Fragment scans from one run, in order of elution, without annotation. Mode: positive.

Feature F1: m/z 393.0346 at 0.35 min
| m/z | rel. int. |
|---|---|
| 110.976 | 2 |
| 138.970 | 12 |
| 139.973 | 1 |
| 156.981 | 77 |
| 157.986 | 2 |
| 172.952 | 2 |
| 174.991 | 100 |
| 175.995 | 2 |
| 176.991 | 3 |
| 192.952 | 1 |
| 193.002 | 69 |
| 194.010 | 2 |
| 211.010 | 13 |
| 232.973 | 2 |
| 256.993 | 3 |
| 275.006 | 22 |
| 276.006 | 2 |
| 277.018 | 2 |
| 293.018 | 8 |
| 294.023 | 2 |

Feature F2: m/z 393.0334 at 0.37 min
| m/z | rel. int. |
|---|---|
| 110.977 | 3 |
| 128.986 | 3 |
| 138.971 | 9 |
| 144.959 | 1 |
| 147.026 | 1 |
| 156.981 | 89 |
| 157.983 | 4 |
| 165.009 | 1 |
| 172.950 | 2 |
| 174.991 | 100 |
| 175.995 | 5 |
| 176.992 | 3 |
| 178.987 | 1 |
| 190.964 | 2 |
| 193.003 | 55 |
| 194.005 | 4 |
| 211.012 | 9 |
| 214.966 | 1 |
| 216.975 | 1 |
| 224.998 | 1 |
| 232.975 | 3 |
| 235.028 | 2 |
| 257.000 | 3 |
| 275.006 | 20 |
| 293.016 | 9 |
| 295.018 | 2 |

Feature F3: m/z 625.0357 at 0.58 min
| m/z | rel. int. |
|---|---|
| 331.954 | 1 |
| 351.959 | 1 |
| 393.970 | 2 |
| 413.976 | 2 |
| 415.972 | 2 |
| 455.988 | 3 |
| 475.995 | 3 |
| 477.991 | 5 |
| 540.006 | 11 |
| 541.010 | 1 |
| 558.016 | 4 |
| 622.028 | 100 |
| 623.031 | 19 |

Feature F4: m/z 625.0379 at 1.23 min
| m/z | rel. int. |
|---|---|
| 331.954 | 1 |
| 351.958 | 1 |
| 393.972 | 3 |
| 413.977 | 2 |
| 415.970 | 1 |
| 455.987 | 3 |
| 475.992 | 2 |
| 477.989 | 5 |
| 540.007 | 12 |
| 541.010 | 2 |
| 558.018 | 4 |
| 622.029 | 100 |
| 623.032 | 19 |

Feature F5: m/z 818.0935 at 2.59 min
| m/z | rel. int. |
|---|---|
| 197.068 | 100 |
| 198.072 | 10 |
| 622.036 | 4 |
| 644.008 | 13 |

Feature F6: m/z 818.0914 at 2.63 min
| m/z | rel. int. |
|---|---|
| 197.069 | 100 |
| 198.074 | 13 |
| 215.081 | 3 |
| 644.008 | 12 |

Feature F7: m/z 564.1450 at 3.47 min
| m/z | rel. int. |
|---|---|
| 130.066 | 5 |
| 202.018 | 4 |
| 214.018 | 43 |
| 215.019 | 13 |
| 220.028 | 10 |
| 222.042 | 7 |
| 231.049 | 4 |
| 232.027 | 39 |
| 233.027 | 4 |
| 250.037 | 55 |
| 251.041 | 9 |
| 268.050 | 78 |
| 269.049 | 9 |
| 286.054 | 5 |
| 321.132 | 5 |
| 324.070 | 4 |
| 381.113 | 5 |
| 389.076 | 44 |
| 390.088 | 10 |
| 407.091 | 100 |
| 408.091 | 23 |

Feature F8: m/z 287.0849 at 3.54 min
| m/z | rel. int. |
|---|---|
| 119.055 | 3 |
| 123.044 | 5 |
| 124.052 | 8 |
| 131.003 | 3 |
| 132.070 | 4 |
| 133.076 | 3 |
| 136.023 | 4 |
| 139.004 | 4 |
| 163.032 | 100 |
| 164.038 | 24 |
| 165.048 | 54 |
| 167.045 | 4 |
| 211.065 | 3 |
| 220.055 | 4 |
| 245.070 | 3 |
| 287.084 | 33 |

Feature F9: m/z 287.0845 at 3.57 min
| m/z | rel. int. |
|---|---|
| 84.961 | 2 |
| 113.059 | 2 |
| 123.043 | 6 |
| 124.051 | 10 |
| 130.066 | 3 |
| 133.075 | 2 |
| 136.022 | 11 |
| 137.026 | 2 |
| 163.033 | 100 |
| 164.038 | 30 |
| 165.047 | 49 |
| 166.052 | 4 |
| 167.045 | 3 |
| 185.026 | 2 |
| 203.025 | 2 |
| 227.059 | 2 |
| 287.083 | 16 |

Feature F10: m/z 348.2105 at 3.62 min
| m/z | rel. int. |
|---|---|
| 84.082 | 11 |
| 128.106 | 8 |
| 140.919 | 2 |
| 184.170 | 100 |
| 185.170 | 13 |
| 191.064 | 4 |
| 227.058 | 3 |
| 243.080 | 3 |
| 249.096 | 2 |

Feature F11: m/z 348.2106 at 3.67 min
| m/z | rel. int. |
|---|---|
| 84.081 | 15 |
| 109.067 | 5 |
| 123.114 | 7 |
| 128.109 | 10 |
| 139.076 | 7 |
| 166.161 | 7 |
| 173.049 | 4 |
| 184.169 | 100 |
| 185.173 | 12 |
| 186.027 | 4 |
| 191.063 | 7 |
| 227.061 | 6 |

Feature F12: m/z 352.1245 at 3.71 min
| m/z | rel. int. |
|---|---|
| 128.047 | 5 |
| 145.076 | 100 |
| 146.060 | 70 |
| 147.065 | 7 |
| 163.034 | 4 |
| 165.047 | 63 |
| 171.056 | 5 |
| 187.000 | 6 |
| 188.081 | 5 |
| 191.023 | 5 |
| 289.010 | 4 |

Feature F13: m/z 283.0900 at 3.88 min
| m/z | rel. int. |
|---|---|
| 119.049 | 7 |
| 120.052 | 6 |
| 131.004 | 7 |
| 136.024 | 7 |
| 163.033 | 100 |
| 164.039 | 24 |
| 165.049 | 9 |
| 172.929 | 5 |
| 179.029 | 9 |
| 249.106 | 9 |
| 283.089 | 32 |

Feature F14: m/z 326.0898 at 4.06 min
| m/z | rel. int. |
|---|---|
| 106.066 | 40 |
| 107.068 | 7 |
| 123.081 | 5 |
| 132.044 | 4 |
| 132.067 | 4 |
| 133.074 | 10 |
| 134.060 | 25 |
| 137.058 | 4 |
| 146.060 | 10 |
| 148.055 | 5 |
| 162.053 | 15 |
| 163.031 | 15 |
| 164.040 | 37 |
| 165.048 | 100 |
| 166.052 | 14 |
| 177.048 | 11 |
| 209.064 | 10 |
| 237.106 | 5 |
| 244.033 | 24 |
| 246.028 | 6 |
| 249.083 | 13 |
| 250.091 | 12 |
| 259.086 | 4 |
| 264.103 | 4 |
| 265.052 | 8 |
| 275.101 | 5 |
| 285.059 | 13 |
| 286.057 | 4 |
| 290.108 | 19 |
| 291.115 | 77 |
| 292.119 | 22 |
| 293.124 | 4 |
| 308.084 | 11 |
| 309.061 | 6 |
| 309.097 | 4 |
| 326.085 | 83 |

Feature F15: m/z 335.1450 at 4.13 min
| m/z | rel. int. |
|---|---|
| 107.073 | 3 |
| 117.073 | 3 |
| 147.078 | 3 |
| 163.031 | 5 |
| 164.040 | 95 |
| 165.048 | 100 |
| 166.051 | 8 |
| 167.043 | 7 |
| 174.056 | 6 |
| 247.111 | 5 |
| 260.122 | 5 |
| 261.126 | 4 |
| 277.143 | 5 |
| 290.130 | 4 |
| 291.133 | 7 |
| 317.133 | 26 |
| 318.133 | 7 |
| 331.218 | 4 |
| 335.142 | 74 |

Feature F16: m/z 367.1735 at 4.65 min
| m/z | rel. int. |
|---|---|
| 113.062 | 4 |
| 123.082 | 4 |
| 133.077 | 5 |
| 136.021 | 6 |
| 143.075 | 6 |
| 157.013 | 4 |
| 163.033 | 100 |
| 163.073 | 4 |
| 164.037 | 9 |
| 165.045 | 5 |
| 187.065 | 10 |
| 200.013 | 7 |
| 235.129 | 4 |
| 270.100 | 4 |
| 272.120 | 11 |
| 273.121 | 5 |
| 273.150 | 4 |
| 277.067 | 5 |
| 286.240 | 4 |
| 290.074 | 20 |
| 296.081 | 4 |
| 297.099 | 4 |
| 304.090 | 10 |
| 332.081 | 16 |
| 350.095 | 11 |

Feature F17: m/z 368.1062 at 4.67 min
| m/z | rel. int. |
|---|---|
| 123.041 | 4 |
| 130.064 | 5 |
| 133.077 | 5 |
| 136.021 | 4 |
| 143.072 | 6 |
| 145.052 | 5 |
| 163.033 | 100 |
| 164.037 | 7 |
| 165.026 | 6 |
| 165.049 | 6 |
| 187.066 | 5 |
| 200.014 | 7 |
| 203.064 | 5 |
| 237.107 | 7 |
| 270.100 | 4 |
| 271.115 | 4 |
| 272.116 | 17 |
| 277.068 | 5 |
| 278.072 | 4 |
| 290.072 | 11 |
| 296.084 | 6 |
| 299.104 | 6 |
| 304.089 | 5 |
| 306.106 | 5 |
| 332.084 | 11 |
| 333.088 | 5 |
| 350.094 | 3 |
| 351.100 | 6 |

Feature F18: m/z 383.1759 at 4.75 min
| m/z | rel. int. |
|---|---|
| 107.048 | 4 |
| 123.044 | 3 |
| 145.065 | 6 |
| 145.104 | 6 |
| 163.032 | 33 |
| 164.036 | 6 |
| 165.048 | 100 |
| 166.048 | 8 |
| 173.055 | 2 |
| 173.095 | 14 |
| 174.098 | 2 |
| 197.074 | 2 |
| 201.127 | 23 |
| 202.132 | 8 |
| 219.139 | 3 |
| 232.099 | 9 |
| 247.088 | 7 |
| 255.113 | 2 |
| 260.120 | 3 |
| 278.086 | 2 |
| 288.056 | 4 |
| 290.073 | 6 |
| 316.049 | 5 |
| 317.061 | 3 |
| 334.068 | 3 |

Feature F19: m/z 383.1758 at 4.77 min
| m/z | rel. int. |
|---|---|
| 107.073 | 3 |
| 123.038 | 5 |
| 136.019 | 7 |
| 145.064 | 11 |
| 153.056 | 3 |
| 163.033 | 100 |
| 164.038 | 13 |
| 165.048 | 73 |
| 166.051 | 10 |
| 167.043 | 9 |
| 173.094 | 13 |
| 176.015 | 5 |
| 201.128 | 20 |
| 202.133 | 4 |
| 205.086 | 4 |
| 231.090 | 4 |
| 232.100 | 7 |
| 247.086 | 7 |
| 259.114 | 4 |
| 260.119 | 21 |
| 261.121 | 4 |
| 262.132 | 4 |
| 264.091 | 7 |
| 288.060 | 10 |
| 289.065 | 6 |
| 290.075 | 25 |
| 306.062 | 7 |
| 308.081 | 4 |
| 316.053 | 18 |
| 334.065 | 8 |

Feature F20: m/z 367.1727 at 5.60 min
| m/z | rel. int. |
|---|---|
| 131.088 | 5 |
| 145.062 | 8 |
| 165.048 | 100 |
| 166.051 | 6 |
| 167.045 | 10 |
| 173.098 | 11 |
| 195.064 | 5 |
| 201.127 | 30 |
| 202.131 | 7 |
| 237.115 | 6 |
| 309.135 | 5 |

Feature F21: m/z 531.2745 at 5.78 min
| m/z | rel. int. |
|---|---|
| 85.031 | 1 |
| 91.055 | 2 |
| 104.062 | 1 |
| 105.071 | 1 |
| 107.085 | 2 |
| 111.044 | 3 |
| 119.061 | 1 |
| 119.086 | 100 |
| 120.089 | 11 |
| 129.056 | 3 |
| 131.084 | 1 |
| 133.065 | 16 |
| 133.098 | 1 |
| 134.067 | 2 |
| 135.079 | 3 |
| 145.103 | 1 |
| 161.095 | 1 |
| 205.085 | 1 |
| 207.109 | 1 |
| 233.075 | 1 |
| 263.129 | 10 |
| 264.129 | 2 |
| 437.194 | 7 |
| 438.198 | 3 |

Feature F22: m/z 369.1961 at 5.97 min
| m/z | rel. int. |
|---|---|
| 121.063 | 4 |
| 121.100 | 4 |
| 123.045 | 6 |
| 163.032 | 56 |
| 163.109 | 4 |
| 164.039 | 18 |
| 165.042 | 6 |
| 179.067 | 5 |
| 191.141 | 9 |
| 192.144 | 5 |
| 209.073 | 3 |
| 220.061 | 4 |
| 237.109 | 6 |
| 246.923 | 3 |
| 255.115 | 4 |
| 257.045 | 3 |
| 257.075 | 6 |
| 258.078 | 4 |
| 313.138 | 28 |
| 314.139 | 12 |
| 369.200 | 100 |

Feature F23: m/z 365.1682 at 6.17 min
| m/z | rel. int. |
|---|---|
| 79.056 | 2 |
| 121.062 | 2 |
| 121.100 | 2 |
| 132.067 | 2 |
| 133.076 | 2 |
| 144.057 | 3 |
| 145.065 | 8 |
| 155.084 | 2 |
| 165.048 | 100 |
| 166.049 | 7 |
| 167.047 | 3 |
| 173.096 | 24 |
| 174.099 | 3 |
| 201.128 | 38 |
| 202.131 | 8 |
| 237.106 | 2 |
| 309.166 | 2 |

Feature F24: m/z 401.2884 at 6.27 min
| m/z | rel. int. |
|---|---|
| 82.066 | 3 |
| 135.081 | 3 |
| 165.047 | 9 |
| 215.063 | 3 |
| 264.270 | 29 |
| 265.270 | 5 |
| 282.278 | 4 |
| 401.288 | 100 |

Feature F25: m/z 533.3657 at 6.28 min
| m/z | rel. int. |
|---|---|
| 123.043 | 3 |
| 343.174 | 4 |
| 477.303 | 5 |
| 499.277 | 10 |
| 500.283 | 2 |
| 531.314 | 98 |
| 533.368 | 100 |

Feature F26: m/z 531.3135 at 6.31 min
| m/z | rel. int. |
|---|---|
| 89.063 | 2 |
| 165.044 | 2 |
| 179.069 | 2 |
| 237.147 | 2 |
| 343.170 | 5 |
| 499.286 | 6 |
| 529.288 | 3 |
| 531.314 | 100 |

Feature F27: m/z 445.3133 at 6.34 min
| m/z | rel. int. |
|---|---|
| 119.086 | 3 |
| 121.101 | 2 |
| 139.008 | 3 |
| 145.101 | 2 |
| 165.047 | 3 |
| 177.165 | 3 |
| 197.079 | 2 |
| 197.134 | 2 |
| 253.193 | 2 |
| 271.208 | 2 |
| 445.312 | 100 |

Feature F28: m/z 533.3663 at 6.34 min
| m/z | rel. int. |
|---|---|
| 123.039 | 3 |
| 123.079 | 2 |
| 137.057 | 2 |
| 139.078 | 3 |
| 263.168 | 2 |
| 313.096 | 2 |
| 353.186 | 2 |
| 477.307 | 2 |
| 495.313 | 2 |
| 499.277 | 11 |
| 500.294 | 2 |
| 531.314 | 39 |
| 533.366 | 100 |

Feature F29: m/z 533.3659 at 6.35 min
| m/z | rel. int. |
|---|---|
| 139.071 | 2 |
| 261.072 | 2 |
| 343.173 | 2 |
| 477.294 | 4 |
| 499.285 | 4 |
| 500.287 | 2 |
| 530.323 | 2 |
| 531.314 | 24 |
| 533.365 | 100 |

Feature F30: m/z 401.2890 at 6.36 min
| m/z | rel. int. |
|---|---|
| 109.097 | 5 |
| 121.063 | 4 |
| 123.081 | 4 |
| 165.048 | 15 |
| 401.289 | 100 |

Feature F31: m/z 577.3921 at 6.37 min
| m/z | rel. int. |
|---|---|
| 195.101 | 2 |
| 253.105 | 2 |
| 345.093 | 2 |
| 575.341 | 11 |
| 577.393 | 100 |

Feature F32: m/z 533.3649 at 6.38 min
| m/z | rel. int. |
|---|---|
| 123.044 | 4 |
| 157.016 | 4 |
| 357.148 | 5 |
| 531.314 | 22 |
| 533.367 | 100 |

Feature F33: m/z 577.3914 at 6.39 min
| m/z | rel. int. |
|---|---|
| 175.143 | 4 |
| 223.094 | 7 |
| 547.288 | 4 |
| 575.342 | 23 |
| 577.394 | 100 |

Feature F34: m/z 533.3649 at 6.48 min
| m/z | rel. int. |
|---|---|
| 119.084 | 10 |
| 121.065 | 5 |
| 123.042 | 9 |
| 137.059 | 7 |
| 181.082 | 10 |
| 197.077 | 8 |
| 531.320 | 24 |
| 533.366 | 100 |

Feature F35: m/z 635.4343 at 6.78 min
| m/z | rel. int. |
|---|---|
| 105.071 | 5 |
| 121.101 | 4 |
| 133.085 | 4 |
| 181.084 | 4 |
| 209.077 | 4 |
| 237.110 | 3 |
| 321.131 | 4 |
| 633.391 | 4 |
| 635.434 | 100 |

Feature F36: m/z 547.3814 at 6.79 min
| m/z | rel. int. |
|---|---|
| 105.071 | 5 |
| 137.056 | 3 |
| 251.130 | 3 |
| 491.270 | 3 |
| 492.278 | 3 |
| 503.316 | 2 |
| 547.381 | 100 |

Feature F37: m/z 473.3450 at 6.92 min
| m/z | rel. int. |
|---|---|
| 109.066 | 4 |
| 153.087 | 3 |
| 165.050 | 6 |
| 189.161 | 4 |
| 209.075 | 5 |
| 471.317 | 3 |
| 473.345 | 100 |

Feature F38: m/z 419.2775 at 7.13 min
| m/z | rel. int. |
|---|---|
| 165.047 | 5 |
| 339.221 | 11 |
| 357.229 | 7 |
| 358.238 | 6 |
| 419.278 | 100 |

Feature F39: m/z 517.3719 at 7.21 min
| m/z | rel. int. |
|---|---|
| 123.045 | 5 |
| 137.096 | 5 |
| 181.082 | 5 |
| 197.080 | 5 |
| 237.112 | 11 |
| 517.370 | 100 |

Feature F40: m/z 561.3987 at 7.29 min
| m/z | rel. int. |
|---|---|
| 123.041 | 5 |
| 251.083 | 3 |
| 267.118 | 3 |
| 283.117 | 3 |
| 385.189 | 4 |
| 457.211 | 4 |
| 513.268 | 10 |
| 514.276 | 5 |
| 541.252 | 4 |
| 542.269 | 4 |
| 561.397 | 100 |

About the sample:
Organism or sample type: Rhinoceros unicornis
Instrument: maXis
Preparation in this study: Serum extracted with methanol; C18 reversed-phase UHPLC on Bruker maXis Q-TOF, positive mode LC-MS/MS.
Study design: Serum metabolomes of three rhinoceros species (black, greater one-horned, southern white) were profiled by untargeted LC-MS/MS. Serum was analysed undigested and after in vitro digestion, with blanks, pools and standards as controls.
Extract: methanol
Material: serum
Treatment: digested
Study: SD Zoo - Rhino serum - 2020
